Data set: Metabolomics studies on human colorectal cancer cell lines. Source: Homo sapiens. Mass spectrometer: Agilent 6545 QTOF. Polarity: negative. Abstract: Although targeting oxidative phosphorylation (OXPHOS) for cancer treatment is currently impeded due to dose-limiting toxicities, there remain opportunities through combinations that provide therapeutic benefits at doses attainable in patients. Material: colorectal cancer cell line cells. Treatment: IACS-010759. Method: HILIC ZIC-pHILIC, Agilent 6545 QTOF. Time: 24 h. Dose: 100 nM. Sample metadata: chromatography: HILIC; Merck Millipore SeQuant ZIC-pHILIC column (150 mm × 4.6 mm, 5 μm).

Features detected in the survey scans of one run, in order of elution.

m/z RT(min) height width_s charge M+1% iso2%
174.957 13.76 5.5e3 41 - - -
244.906 13.76 2.5e3 61 - - -
247.455 13.76 2.4e3 8 - - -
173.098 13.77 2.6e3 17 - - -
444.997 13.79 3.6e3 4 - - -
235.972 13.79 3.0e3 39 - - -
494.994 13.80 2.8e3 9 - - -
228.932 13.82 3.3e3 72 - - -
96.990 13.83 2.6e3 8 - - -
138.942 13.86 3.4e3 95 - - -
416.112 13.86 2.9e3 4 - - -
325.204 13.86 2.2e3 20 - - -
188.939 13.87 6.2e3 96 - - -
418.099 13.87 3.1e3 7 - - -
331.000 13.87 2.6e3 14 - - -
326.030 13.88 3.3e3 66 - - -
204.913 13.91 3.5e3 98 - - -
122.982 13.91 3.4e3 47 - - -
247.452 13.91 2.5e3 8 - - -
156.945 13.92 2.5e3 9 - - -
159.081 13.95 4.5e3 28 - - -
159.066 13.96 9.7e3 24 1 12 -
277.092 13.97 2.6e3 18 - - -
149.045 13.98 7.0e3 18 - - -
255.132 13.99 4.0e3 15 - - -
494.994 14.00 3.0e3 17 - - -
117.088 14.01 4.1e3 22 - - -
149.061 14.01 3.5e3 21 - - -
352.098 14.04 6.6e3 15 - - -
290.037 14.04 4.3e3 21 - - -
290.057 14.04 2.8e3 20 - - -
105.019 14.04 2.8e3 22 - - -
255.152 14.07 2.4e3 15 - - -
544.992 14.09 2.3e3 9 - - -
156.065 14.10 2.7e3 21 - - -
120.053 14.12 5.2e3 35 - - -
373.087 14.12 2.3e3 11 - - -
181.006 14.14 2.3e3 146 - - -
144.064 14.14 2.1e3 14 - - -
444.996 14.15 3.1e3 20 - - -
222.062 14.15 2.3e3 24 - - -
245.917 14.16 2.4e3 107 - - -
222.044 14.17 4.7e3 20 - - -
253.116 14.17 3.2e3 9 - - -
560.900 14.18 9.2e3 11 1 13 -
122.982 14.19 3.2e3 40 - - -
212.041 14.22 5.4e3 20 - - -
394.998 14.22 4.5e3 38 - - -
177.040 14.24 4.1e3 24 - - -
96.989 14.24 2.9e3 13 - - -
211.061 14.25 4.7e3 20 - - -
154.037 14.25 3.3e3 5 - - -
154.050 14.26 4.3e3 11 - - -
331.001 14.26 2.5e3 19 - - -
139.015 14.26 2.2e3 64 - - -
211.079 14.27 2.5e3 14 - - -
167.071 14.31 5.3e3 22 - - -
154.047 14.31 3.7e3 12 - - -
174.959 14.31 3.3e3 6 - - -
167.087 14.31 2.5e3 14 - - -
603.985 14.31 2.5e3 5 - - -
494.993 14.31 2.5e3 3 - - -
115.072 14.33 6.2e3 22 - - -
352.097 14.33 4.5e3 5 - - -
245.003 14.33 2.4e3 70 - - -
251.120 14.34 7.1e3 22 - - -
175.061 14.35 3.6e3 15 - - -
175.075 14.35 2.8e3 7 - - -
188.956 14.35 2.2e3 30 - - -
281.003 14.36 3.4e3 28 - - -
116.929 14.36 2.8e3 42 - - -
418.099 14.39 4.1e3 16 - - -
267.051 14.39 3.2e3 17 - - -
198.039 14.39 2.4e3 21 - - -
288.020 14.40 4.4e3 20 - - -
202.074 14.42 2.6e3 10 - - -
199.033 14.43 2.4e3 19 - - -
252.104 14.43 2.2e3 20 - - -
290.088 14.44 3.2e3 22 - - -
173.082 14.47 3.0e3 17 - - -
162.057 14.47 2.3e3 17 - - -
223.170 14.48 3.0e3 79 - - -
562.900 14.49 4.5e3 6 - - -
603.988 14.49 2.6e3 9 - - -
162.041 14.50 4.2e3 18 - - -
154.050 14.52 3.2e3 7 - - -
560.900 14.53 9.4e3 23 1 11 -
378.098 14.54 2.2e3 22 - - -
288.075 14.60 2.6e3 22 - - -
111.032 14.61 1.0e4 23 - - -
331.001 14.61 2.5e3 5 - - -
394.998 14.62 4.3e3 5 - - -
317.002 14.62 3.3e3 18 - - -
315.984 14.65 2.3e3 20 - - -
201.076 14.65 2.2e3 30 - - -
334.991 14.66 7.9e3 20 - - -
335.012 14.66 4.3e3 19 - - -
130.023 14.66 2.8e3 29 - - -
238.025 14.66 2.8e3 20 - - -
243.062 14.66 2.6e3 25 - - -
333.995 14.66 2.5e3 19 - - -
239.022 14.67 8.5e3 20 1 14 -
308.995 14.67 6.4e3 18 - - -
85.041 14.68 8.2e3 28 - - -
75.009 14.68 4.3e3 20 - - -
603.988 14.68 2.6e3 6 - - -
494.995 14.68 2.4e3 9 - - -
75.020 14.68 2.2e3 20 - - -
238.007 14.70 4.3e3 22 - - -
137.034 14.70 3.3e3 21 - - -
112.020 14.70 2.9e3 15 - - -
117.020 14.70 2.8e3 21 - - -
316.981 14.71 6.9e3 19 - - -
308.013 14.71 3.4e3 28 - - -
309.015 14.71 3.3e3 20 - - -
386.972 14.71 2.4e3 17 - - -
444.997 14.72 3.0e3 9 - - -
258.014 14.72 2.3e3 24 - - -
355.058 14.75 3.2e3 6 - - -
182.072 14.75 2.7e3 23 - - -
218.022 14.75 2.5e3 26 - - -
242.060 14.75 2.5e3 26 - - -
265.044 14.78 2.5e3 18 - - -
151.061 14.78 2.5e3 18 - - -
90.022 14.78 2.4e3 168 - - -
140.071 14.79 3.4e3 41 - - -
163.040 14.80 4.4e3 28 - - -
242.041 14.80 4.4e3 26 - - -
399.096 14.80 3.5e3 17 1 25 -
384.149 14.80 3.1e3 15 - - -
163.056 14.80 2.8e3 20 - - -
140.087 14.80 2.3e3 32 - - -
427.085 14.80 2.2e3 23 - - -
202.067 14.83 5.8e3 22 - - -
405.104 14.83 4.1e3 18 - - -
305.065 14.83 2.4e3 37 - - -
383.144 14.84 9.7e3 17 - - -
78.959 14.84 3.0e3 7 - - -
161.046 14.84 2.9e3 14 - - -
421.078 14.85 2.8e3 16 - - -
326.058 14.85 2.5e3 11 - - -
166.013 14.86 2.8e3 13 - - -
203.054 14.87 3.2e3 24 - - -
247.048 14.87 2.5e3 13 - - -
171.002 14.88 6.7e3 18 - - -
222.098 14.88 2.8e3 21 - - -
341.171 14.88 2.8e3 12 - - -
416.112 14.89 3.0e3 29 - - -
116.007 14.89 3.0e3 23 - - -
120.053 14.90 5.2e3 42 - - -
305.044 14.90 4.6e3 37 1 19 -
572.079 14.90 3.9e3 18 - - -
101.037 14.90 3.4e3 22 - - -
101.024 14.92 8.3e3 19 - - -
96.989 14.92 4.2e3 3 - - -
348.090 14.92 2.2e3 18 - - -
61.004 14.92 2.1e3 47 - - -
258.941 14.93 4.0e3 25 - - -
152.996 14.93 2.3e3 16 - - -
71.024 14.94 6.8e3 30 - - -
394.998 14.94 3.9e3 29 - - -
246.065 14.94 3.5e3 18 - - -
166.014 14.94 3.0e3 19 - - -
156.959 14.95 2.3e3 10 - - -
112.016 15.01 3.1e3 94 - - -
211.020 15.02 2.4e3 8 - - -
211.001 15.03 4.4e3 20 - - -
234.926 15.03 3.0e3 7 - - -
189.076 15.03 2.6e3 40 - - -
174.958 15.04 7.7e3 5 - - -
138.001 15.04 4.5e3 133 - - -
325.205 15.04 2.4e3 6 3 52 -
326.053 15.04 2.2e3 12 - - -
344.999 15.05 3.0e3 4 - - -
171.012 15.06 4.3e3 56 - - -
60.993 15.06 3.5e3 39 - - -
235.953 15.10 6.4e3 55 - - -
416.112 15.10 3.6e3 13 - - -
173.974 15.11 7.0e3 48 - - -
231.004 15.11 3.2e3 55 - - -
139.999 15.11 2.1e3 84 - - -
560.899 15.12 9.5e3 18 - - -
418.099 15.12 3.4e3 22 - - -
310.902 15.13 3.8e3 12 - - -
156.946 15.13 3.8e3 6 - - -
235.972 15.13 3.3e3 34 - - -
161.048 15.14 3.0e3 10 - - -
411.089 15.16 3.6e3 46 - - -
172.019 15.16 2.2e3 14 - - -
174.957 15.19 9.9e3 22 - - -
247.448 15.19 2.3e3 7 - - -
239.157 15.20 2.6e3 4 - - -
358.879 15.20 2.1e3 37 - - -
164.054 15.21 3.9e3 18 - - -
228.931 15.21 3.8e3 33 - - -
281.002 15.21 2.9e3 18 - - -
137.937 15.21 2.3e3 43 - - -
194.938 15.21 2.2e3 33 - - -
144.061 15.21 2.1e3 39 - - -
155.947 15.22 6.2e3 34 - - -
